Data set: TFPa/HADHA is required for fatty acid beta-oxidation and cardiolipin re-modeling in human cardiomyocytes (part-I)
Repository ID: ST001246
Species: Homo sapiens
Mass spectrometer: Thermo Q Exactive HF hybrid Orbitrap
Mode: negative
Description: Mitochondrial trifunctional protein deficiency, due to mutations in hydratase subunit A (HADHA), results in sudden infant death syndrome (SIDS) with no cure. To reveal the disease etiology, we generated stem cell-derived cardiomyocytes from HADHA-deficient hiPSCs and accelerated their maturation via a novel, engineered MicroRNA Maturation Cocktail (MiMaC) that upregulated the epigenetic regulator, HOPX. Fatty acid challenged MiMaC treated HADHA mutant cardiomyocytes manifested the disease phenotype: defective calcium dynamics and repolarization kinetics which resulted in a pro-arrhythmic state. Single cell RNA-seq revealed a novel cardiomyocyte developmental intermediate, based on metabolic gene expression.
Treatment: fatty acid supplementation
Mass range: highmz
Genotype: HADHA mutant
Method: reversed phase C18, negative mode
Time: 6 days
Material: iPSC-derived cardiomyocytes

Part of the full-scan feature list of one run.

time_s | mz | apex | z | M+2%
249 | 1596.075 | 4.0e4 | 1 | -
249 | 1684.094 | 2.9e4 | 1 | 49
249 | 1618.057 | 2.9e4 | 1 | -
249 | 1606.037 | 2.9e4 | 1 | -
249 | 1622.098 | 2.8e4 | 1 | 43
249 | 1583.058 | 2.8e4 | 1 | -
249 | 1644.080 | 2.5e4 | 1 | 70
249 | 1629.022 | 2.4e4 | - | -
249 | 1707.084 | 2.1e4 | - | -
249 | 1533.047 | 2.0e4 | 1 | 53
249 | 1562.102 | 1.9e4 | - | -
249 | 1558.047 | 1.9e4 | 1 | -
249 | 1555.019 | 1.6e4 | - | -
249 | 1582.049 | 1.5e4 | - | -
249 | 1566.026 | 1.6e4 | - | -
249 | 1496.044 | 9.4e4 | 1 | -
249 | 1608.059 | 8.6e4 | 1 | 50
249 | 1630.041 | 7.2e4 | - | -
249 | 1572.076 | 5.6e4 | 1 | 43
249 | 1498.076 | 5.5e4 | - | -
249 | 1561.096 | 3.9e4 | - | -
249 | 1620.065 | 2.0e4 | - | -
249 | 1530.084 | 2.0e4 | 1 | 51
249 | 1605.030 | 1.9e4 | - | -
249 | 1556.031 | 1.8e4 | 1 | -
249 | 1446.056 | 1.7e4 | 1 | -
249 | 1448.072 | 9.7e4 | 1 | 38
249 | 1518.025 | 7.3e4 | 1 | 46
249 | 1594.059 | 3.9e4 | 1 | -
249 | 1494.028 | 3.5e4 | 1 | -
249 | 1516.009 | 2.6e4 | 1 | -
249 | 1507.033 | 2.6e4 | 1 | -
249 | 1524.107 | 2.5e4 | 1 | 42
249 | 1506.030 | 1.6e4 | - | -
249 | 1475.030 | 1.6e4 | 1 | 36
249 | 1600.027 | 1.6e4 | 1 | -
249 | 1241.775 | 5.4e4 | 1 | -
249 | 1537.024 | 1.6e4 | 1 | -
250 | 1479.706 | 4.3e4 | 1 | 41
250 | 1425.018 | 2.8e4 | 1 | 41
250 | 1285.686 | 1.0e5 | 1 | 29
250 | 1335.702 | 3.0e4 | 1 | 43
250 | 1397.701 | 2.8e4 | 1 | 35
250 | 1361.718 | 2.8e4 | 1 | 34
250 | 1367.689 | 2.5e4 | 1 | 41
250 | 1823.853 | 1.6e4 | 1 | 55
251 | 1771.702 | 1.2e5 | 1 | 103
251 | 1798.727 | 4.6e4 | 1 | 39
251 | 1781.730 | 5.7e4 | 1 | 78
251 | 1797.731 | 3.4e4 | - | -
251 | 1387.796 | 1.6e4 | 1 | 34
251 | 1795.746 | 1.5e4 | 1 | -
251 | 1423.716 | 4.9e4 | 1 | 37
252 | 1717.906 | 4.2e4 | 1 | 52
252 | 1451.034 | 2.1e4 | 1 | 38
252 | 1463.712 | 1.6e4 | 1 | -
252 | 1237.697 | 9.2e4 | 1 | 62
252 | 1505.721 | 7.1e4 | 1 | 36
252 | 1849.867 | 3.3e4 | 1 | 63
252 | 1563.039 | 1.5e4 | - | -
252 | 1247.725 | 8.0e4 | 1 | -
252 | 1393.705 | 6.7e4 | 1 | 34
252 | 1663.882 | 1.8e4 | 1 | 47
252 | 1603.006 | 1.5e4 | - | -
252 | 1740.037 | 2.6e4 | - | -
252 | 1329.728 | 2.5e4 | - | -
252 | 1265.714 | 1.8e4 | 1 | -
252 | 1201.718 | 5.9e4 | 1 | -
252 | 1387.938 | 5.6e4 | - | -
252 | 1618.079 | 5.4e4 | 1 | 78
252 | 1544.042 | 3.8e4 | 1 | -
252 | 1640.065 | 3.1e4 | 1 | 94
252 | 1240.700 | 2.7e4 | - | -
252 | 1544.871 | 2.4e4 | - | -
252 | 1521.044 | 2.3e4 | - | -
252 | 1680.073 | 2.1e4 | - | -
252 | 1794.091 | 1.9e4 | 1 | 71
253 | 1647.083 | 7.4e4 | 1 | -
253 | 1772.110 | 3.6e4 | 1 | 63
253 | 1283.723 | 3.1e4 | 1 | -
253 | 1542.047 | 2.6e4 | 1 | -
253 | 1502.052 | 2.4e4 | 1 | -
253 | 1297.877 | 2.4e4 | - | -
253 | 1758.099 | 1.6e4 | 1 | -
253 | 1586.024 | 2.9e4 | 1 | 51
253 | 1705.065 | 2.1e4 | 1 | -
253 | 1592.038 | 9.9e4 | 1 | 71
253 | 1629.017 | 9.0e4 | - | -
253 | 1548.313 | 5.2e4 | 1 | 41
253 | 1633.054 | 4.7e4 | - | -
253 | 1547.839 | 4.7e4 | 1 | -
253 | 1343.744 | 4.4e4 | 1 | 24
253 | 1764.076 | 4.2e4 | 1 | -
253 | 1669.040 | 3.6e4 | - | -
253 | 1448.021 | 3.1e4 | 1 | 44
253 | 1498.039 | 2.7e4 | 1 | 79
253 | 1264.718 | 2.6e4 | - | -
253 | 1533.043 | 2.5e4 | - | -
253 | 1330.732 | 1.8e4 | - | -
253 | 1998.239 | 1.7e4 | 1 | -
253 | 1578.981 | 1.6e4 | - | -
253 | 1474.089 | 8.3e4 | 1 | 40
253 | 1386.935 | 6.2e4 | - | -
253 | 1567.060 | 5.3e4 | 1 | 80
253 | 1582.039 | 3.4e4 | 1 | -
253 | 1621.083 | 2.9e4 | 1 | 69
253 | 1689.991 | 2.2e4 | 1 | 54
253 | 1545.882 | 2.0e4 | 1 | -
253 | 1549.381 | 1.7e4 | - | -
253 | 1548.774 | 1.6e4 | 2 | -
253 | 1668.075 | 5.1e4 | - | -
253 | 1388.940 | 3.7e4 | 1 | -
253 | 1643.086 | 2.0e4 | - | -
253 | 1470.008 | 1.7e4 | - | -
253 | 1559.054 | 6.6e4 | 1 | 55
253 | 1611.076 | 5.7e4 | 1 | -
253 | 1554.088 | 3.6e4 | 1 | -
253 | 1728.050 | 3.4e4 | 1 | -
253 | 1638.046 | 3.0e4 | 1 | -
253 | 1501.049 | 2.8e4 | - | -
253 | 1541.046 | 2.7e4 | - | -
253 | 1520.039 | 2.5e4 | - | -
253 | 1756.118 | 2.4e4 | 1 | -
253 | 1298.878 | 2.2e4 | - | -
253 | 1420.074 | 2.2e4 | 1 | 60
253 | 1272.851 | 2.1e4 | 1 | 59
253 | 1672.104 | 2.1e4 | 1 | -
254 | 1624.105 | 2.4e4 | 1 | 32
254 | 1710.002 | 2.0e4 | - | -
254 | 1666.081 | 1.1e5 | 1 | -
254 | 1655.044 | 9.4e4 | - | -
254 | 1628.012 | 9.1e4 | - | -
254 | 1477.047 | 7.6e4 | 1 | 44
254 | 1609.069 | 6.8e4 | - | -
254 | 1734.068 | 4.2e4 | 1 | 58
254 | 1581.034 | 3.0e4 | - | -
254 | 1750.049 | 2.6e4 | - | -
254 | 1704.062 | 2.4e4 | - | -
254 | 1749.090 | 2.3e4 | - | -
254 | 1730.067 | 2.1e4 | - | -
254 | 1649.998 | 2.1e4 | 1 | -
254 | 1534.046 | 2.1e4 | 1 | -
254 | 1604.006 | 1.8e4 | 1 | -
254 | 1556.097 | 1.7e4 | - | -
254 | 1779.096 | 1.5e4 | - | -
254 | 1630.017 | 8.8e4 | 1 | -
254 | 1585.067 | 4.4e4 | 1 | -
254 | 1647.057 | 3.9e4 | 1 | -
254 | 1674.036 | 3.7e4 | 1 | 69
254 | 1737.044 | 2.1e4 | - | -
254 | 1614.019 | 1.9e4 | - | -
254 | 1670.016 | 1.8e4 | - | -
254 | 1608.063 | 6.2e4 | - | -
254 | 1725.046 | 1.8e4 | - | -
254 | 1711.008 | 1.8e4 | 1 | 80
255 | 1277.715 | 8.5e4 | 1 | 58
255 | 1302.763 | 5.7e4 | 1 | -
255 | 1304.734 | 2.5e4 | 1 | -
255 | 1280.719 | 2.5e4 | - | -
256 | 1323.745 | 2.1e4 | 1 | 29
256 | 1244.747 | 1.8e4 | 1 | -
256 | 1301.760 | 7.6e4 | - | -
256 | 1288.755 | 2.2e4 | 1 | -
257 | 1680.081 | 1.7e4 | 1 | -
257 | 1527.066 | 5.1e4 | 1 | 45
257 | 1738.063 | 3.0e4 | 1 | -
257 | 1827.042 | 3.0e4 | 1 | -
257 | 1800.015 | 2.4e4 | - | -
257 | 1714.014 | 2.4e4 | - | -
257 | 1678.047 | 2.1e4 | 1 | -
257 | 1205.755 | 1.0e5 | 1 | 31
257 | 1825.067 | 3.2e4 | - | -
257 | 1670.061 | 1.0e5 | - | -
257 | 1692.041 | 7.3e4 | - | -
257 | 1563.050 | 6.8e4 | 1 | -
257 | 1639.086 | 5.3e4 | - | -
257 | 1584.057 | 4.0e4 | - | -
257 | 1645.055 | 3.9e4 | - | -
257 | 1824.061 | 3.3e4 | - | -
257 | 1606.038 | 2.5e4 | 1 | -
257 | 1553.081 | 2.5e4 | 1 | -
257 | 1667.029 | 1.8e4 | - | -
257 | 1754.028 | 1.6e4 | - | -
258 | 1796.095 | 1.5e4 | - | -
258 | 1801.020 | 2.3e4 | - | -
258 | 1792.077 | 2.5e4 | 1 | -
258 | 1620.046 | 2.3e4 | - | -
259 | 1233.779 | 2.2e4 | 1 | -
259 | 1768.074 | 1.1e5 | 1 | -
259 | 1231.769 | 7.0e4 | 1 | -
259 | 1640.089 | 4.7e4 | - | -
259 | 1850.075 | 2.6e4 | 1 | -
259 | 1790.071 | 2.0e4 | 1 | -
259 | 1718.056 | 8.0e4 | 1 | -
259 | 1741.038 | 2.8e4 | - | -
260 | 1708.093 | 5.8e4 | 1 | -
260 | 1668.036 | 2.5e4 | - | -
260 | 1856.059 | 1.5e4 | 1 | 70
260 | 1589.065 | 6.7e4 | - | -
260 | 1852.055 | 3.8e4 | 1 | 81
